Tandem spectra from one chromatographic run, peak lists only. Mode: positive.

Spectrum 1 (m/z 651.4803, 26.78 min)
```text
325.2864, int 55
337.2427, int 999
370.0048, int 82
376.2421, int 58
465.1510, int 124
475.2603, int 62
501.0488, int 118
507.0366, int 71
521.2042, int 77
523.5395, int 205
535.4440, int 53
545.4438, int 87
547.3870, int 53
570.3186, int 53
571.2753, int 207
573.4376, int 86
577.7533, int 74
583.2772, int 81
589.3234, int 109
604.9439, int 76
607.3781, int 102
623.3341, int 188
624.2948, int 72
632.7378, int 116
633.4772, int 499
634.3792, int 104
636.2212, int 73
642.0859, int 87
```

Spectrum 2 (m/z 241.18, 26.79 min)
```text
149.0266, int 26
167.0393, int 36
184.9839, int 999
196.0869, int 27
199.0871, int 35
200.0735, int 22
203.1347, int 27
209.1291, int 30
213.0146, int 55
223.0927, int 179
224.0247, int 45
```

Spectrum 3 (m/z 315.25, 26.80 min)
```text
185.0322, int 168
241.0378, int 999
259.0013, int 120
```

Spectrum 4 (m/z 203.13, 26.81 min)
```text
133.1133, int 32
143.1238, int 36
147.1351, int 25
160.0487, int 32
161.1279, int 22
162.0188, int 126
163.1327, int 32
175.0829, int 165
176.0927, int 23
181.8899, int 35
185.0448, int 999
186.0911, int 42
188.1126, int 39
```

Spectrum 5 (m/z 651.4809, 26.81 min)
```text
306.2553, int 77
331.2951, int 76
337.1035, int 292
338.0479, int 412
389.0158, int 140
417.2600, int 88
490.1967, int 89
506.0286, int 111
517.9489, int 96
524.2540, int 265
525.2578, int 173
554.5042, int 100
584.3666, int 105
584.8973, int 91
589.2085, int 84
590.4473, int 130
591.3080, int 81
593.0589, int 142
594.1247, int 221
608.3618, int 259
609.3268, int 217
610.3204, int 139
616.2845, int 99
617.4432, int 78
619.9352, int 120
624.4466, int 110
634.2109, int 999
635.0922, int 257
```

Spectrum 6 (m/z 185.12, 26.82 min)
```text
81.0285, int 24
110.9952, int 26
120.9633, int 434
131.0668, int 28
139.0464, int 999
144.0296, int 21
148.9554, int 234
157.1770, int 119
167.0729, int 211
```

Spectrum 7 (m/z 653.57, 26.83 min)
```text
289.1141, int 58
338.1726, int 48
339.1174, int 60
361.0072, int 47
383.2896, int 82
386.7926, int 56
389.2133, int 48
411.0295, int 44
425.0622, int 49
455.2722, int 47
492.1384, int 53
493.3476, int 75
501.6719, int 41
525.3266, int 95
526.5228, int 58
549.3388, int 84
583.4108, int 45
585.1432, int 48
586.2335, int 62
608.5891, int 47
609.3288, int 123
611.4194, int 41
617.2839, int 62
625.3114, int 84
635.0825, int 416
635.6153, int 101
636.3495, int 111
653.5723, int 999
```

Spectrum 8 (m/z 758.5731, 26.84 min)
```text
410.7665, int 126
423.3805, int 190
425.3940, int 131
434.2225, int 126
440.0719, int 243
441.3195, int 165
484.0994, int 251
526.6164, int 166
563.5103, int 170
619.6172, int 136
639.3257, int 246
642.6538, int 213
671.0308, int 180
673.2236, int 121
677.3068, int 184
678.4294, int 188
681.0440, int 152
686.2131, int 128
697.1165, int 135
697.6926, int 129
698.5812, int 197
713.5815, int 384
714.2878, int 291
715.1030, int 186
722.4734, int 236
727.1176, int 302
739.9973, int 999
741.0057, int 126
```

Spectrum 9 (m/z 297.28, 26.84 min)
```text
149.1215, int 53
186.1695, int 49
199.0741, int 60
207.1087, int 45
209.1962, int 51
213.1878, int 44
223.2253, int 65
227.1980, int 64
237.2115, int 102
238.1684, int 103
239.1557, int 141
241.1681, int 53
247.1194, int 494
251.0357, int 132
252.0832, int 56
253.0287, int 116
254.0889, int 99
255.2130, int 90
256.2238, int 53
261.0239, int 120
261.9535, int 47
265.1397, int 999
266.9781, int 53
269.1615, int 179
279.1349, int 743
280.1257, int 222
281.1771, int 79
282.0772, int 48
```

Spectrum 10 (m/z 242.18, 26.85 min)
```text
136.0938, int 66
139.9139, int 187
141.0741, int 53
142.0856, int 66
154.1762, int 166
160.0128, int 79
163.9585, int 47
166.0886, int 124
168.1692, int 48
171.1979, int 65
182.1332, int 149
183.0595, int 83
185.1794, int 200
186.0356, int 999
196.1490, int 183
198.1664, int 144
199.0309, int 186
200.0301, int 400
206.0308, int 95
208.2051, int 46
210.1893, int 200
211.1786, int 59
213.2243, int 93
214.2493, int 327
215.2075, int 134
224.1446, int 993
225.1087, int 249
227.2599, int 225
```

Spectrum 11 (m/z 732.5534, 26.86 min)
```text
351.1614, int 178
386.0153, int 371
393.2291, int 319
410.0452, int 266
442.1364, int 185
465.0104, int 170
468.0600, int 195
476.3042, int 866
495.8223, int 183
496.5263, int 396
530.1867, int 252
548.8254, int 217
549.3271, int 424
553.9349, int 199
576.3431, int 214
578.5004, int 179
589.3796, int 175
604.3478, int 188
652.2163, int 169
661.0189, int 411
664.3718, int 219
674.5034, int 322
690.8965, int 249
696.0380, int 454
697.2200, int 165
700.4232, int 153
713.9819, int 999
714.6493, int 676
```

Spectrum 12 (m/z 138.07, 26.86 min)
```text
56.0413, int 34
81.9028, int 104
93.8725, int 28
95.9313, int 999
96.9527, int 312
108.8866, int 187
109.9549, int 171
110.9150, int 110
117.8395, int 54
119.8520, int 239
120.8774, int 122
```

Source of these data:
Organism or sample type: Spheciospongia vesparium
Instrument: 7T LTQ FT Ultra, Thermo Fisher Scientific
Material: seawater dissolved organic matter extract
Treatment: exhalent seawater
Setting: near-shore hard bottom reef
Method: reverse phase LC, positive ESI, FT-ICR
Title: MetaboLights MTBLS281 - GNPS Sponge exhalent seawater contains a unique chemical profile of dissolved organic matter
Repository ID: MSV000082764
